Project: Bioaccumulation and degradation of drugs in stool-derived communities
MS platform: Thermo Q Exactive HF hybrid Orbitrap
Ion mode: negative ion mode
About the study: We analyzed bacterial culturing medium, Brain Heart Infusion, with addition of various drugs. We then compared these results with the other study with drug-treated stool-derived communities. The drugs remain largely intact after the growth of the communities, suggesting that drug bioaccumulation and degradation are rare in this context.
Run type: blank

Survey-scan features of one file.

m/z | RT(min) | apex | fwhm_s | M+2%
153.0188 | 2.55 | 2.4e4 | 3 | -
308.9331 | 2.55 | 2.3e4 | 5 | -
173.9673 | 2.55 | 2.0e4 | 7 | -
328.9039 | 2.55 | 2.2e5 | 7 | -
342.8728 | 2.55 | 1.6e5 | 3 | -
114.9891 | 2.55 | 1.5e5 | 6 | -
330.8993 | 2.55 | 9.2e4 | 5 | -
371.9012 | 2.55 | 6.4e4 | 3 | -
536.8846 | 2.55 | 6.3e4 | 2 | -
443.8656 | 2.55 | 6.1e4 | 4 | -
442.8942 | 2.55 | 5.8e4 | 3 | -
142.9955 | 2.55 | 5.2e4 | 3 | -
178.0505 | 2.55 | 5.1e4 | 13 | -
244.9855 | 2.55 | 5.1e4 | 13 | -
466.8743 | 2.55 | 4.6e4 | 4 | -
174.9292 | 2.55 | 3.3e4 | 8 | -
62.2398 | 2.55 | 3.0e4 | 3 | -
132.0295 | 2.55 | 3.0e4 | 3 | -
173.8839 | 2.55 | 2.4e4 | 7 | -
530.8663 | 2.56 | 1.9e5 | 3 | -
656.8862 | 2.56 | 1.6e5 | 2 | -
84.9898 | 2.56 | 1.4e5 | 6 | -
238.9317 | 2.56 | 1.0e5 | 4 | -
332.9220 | 2.56 | 9.8e4 | 3 | -
478.8483 | 2.56 | 7.9e4 | 3 | -
374.9068 | 2.56 | 6.9e4 | 4 | -
600.8542 | 2.56 | 6.4e4 | 3 | -
724.8739 | 2.56 | 6.0e4 | 2 | -
666.8412 | 2.56 | 6.0e4 | 2 | -
274.8853 | 2.56 | 5.3e4 | 3 | -
333.9382 | 2.56 | 4.9e4 | 5 | -
401.9258 | 2.56 | 4.0e4 | 3 | -
62.2406 | 2.56 | 2.9e4 | 3 | -
604.8716 | 2.56 | 2.6e4 | 2 | -
386.8601 | 2.56 | 2.6e4 | 5 | -
182.9209 | 2.56 | 2.4e4 | 4 | -
598.8539 | 2.57 | 1.3e5 | 3 | -
464.8790 | 2.57 | 1.2e5 | 3 | -
398.8866 | 2.57 | 1.1e5 | 4 | -
410.8610 | 2.57 | 9.1e4 | 4 | -
86.9855 | 2.57 | 8.9e4 | 3 | -
532.8667 | 2.57 | 8.2e4 | 4 | -
308.9163 | 2.57 | 4.4e4 | 3 | -
265.9508 | 2.57 | 3.8e4 | 5 | -
240.9287 | 2.57 | 3.5e4 | 4 | -
183.0818 | 2.57 | 3.0e4 | 6 | -
79.2368 | 2.57 | 2.7e4 | 2 | -
190.9329 | 2.57 | 2.7e4 | 2 | -
125.0236 | 2.57 | 2.3e4 | 6 | -
504.8668 | 2.57 | 2.2e4 | 2 | -
540.8218 | 2.57 | 5.2e4 | 6 | -
436.8789 | 2.57 | 4.3e4 | 4 | -
98.9060 | 2.57 | 4.2e4 | 9 | -
390.9020 | 2.57 | 3.9e4 | 3 | -
115.9258 | 2.57 | 3.6e4 | 3 | -
113.3231 | 2.57 | 2.5e4 | 4 | -
225.0618 | 2.57 | 2.4e4 | 5 | -
608.8096 | 2.58 | 2.4e4 | 3 | -
454.9274 | 2.58 | 2.2e4 | 2 | -
174.9257 | 2.59 | 1.5e5 | 17 | -
300.9745 | 2.59 | 1.2e5 | 2 | -
368.9618 | 2.59 | 7.6e4 | 3 | -
116.9519 | 2.59 | 7.0e4 | 2 | -
435.8943 | 2.59 | 6.6e4 | 4 | -
280.8984 | 2.59 | 6.5e4 | 6 | -
436.9493 | 2.59 | 5.6e4 | 2 | -
104.9530 | 2.59 | 5.6e4 | 13 | -
306.8233 | 2.59 | 4.6e4 | 6 | -
140.9798 | 2.59 | 4.0e4 | 4 | -
175.9240 | 2.59 | 4.0e4 | 20 | -
542.8218 | 2.59 | 3.8e4 | 7 | -
194.0818 | 2.59 | 3.0e4 | 7 | -
147.9463 | 2.59 | 2.7e4 | 5 | -
232.9866 | 2.59 | 1.5e5 | 2 | -
164.9987 | 2.59 | 8.9e4 | 2 | -
310.9300 | 2.59 | 7.1e4 | 2 | -
130.9358 | 2.59 | 7.1e4 | 13 | -
171.9312 | 2.59 | 6.8e4 | 12 | -
378.9172 | 2.59 | 6.5e4 | 2 | -
446.9048 | 2.59 | 4.1e4 | 1 | -
97.0110 | 2.60 | 2.2e5 | 2 | -
472.8338 | 2.60 | 8.3e4 | 5 | -
242.9423 | 2.60 | 6.2e4 | 2 | -
144.8914 | 2.60 | 5.7e4 | 4 | -
101.9406 | 2.60 | 3.7e4 | 20 | -
284.8412 | 2.60 | 3.5e4 | 4 | -
406.8465 | 2.60 | 3.1e4 | 4 | -
127.9411 | 2.60 | 3.1e4 | 14 | -
436.8185 | 2.60 | 2.7e4 | 3 | -
312.9286 | 2.60 | 2.3e4 | 5 | -
113.0056 | 2.60 | 1.7e5 | 1 | -
155.9908 | 2.60 | 9.9e4 | 3 | -
256.8463 | 2.60 | 9.9e4 | 6 | -
130.9915 | 2.60 | 9.5e4 | 2 | -
181.9889 | 2.60 | 6.4e4 | 1 | -
165.8939 | 2.60 | 5.2e4 | 3 | -
404.8465 | 2.60 | 3.9e4 | 4 | -
348.8594 | 2.60 | 3.6e4 | 3 | -
126.9043 | 2.60 | 3.1e4 | 14 | -
213.9107 | 2.60 | 2.9e4 | 11 | -
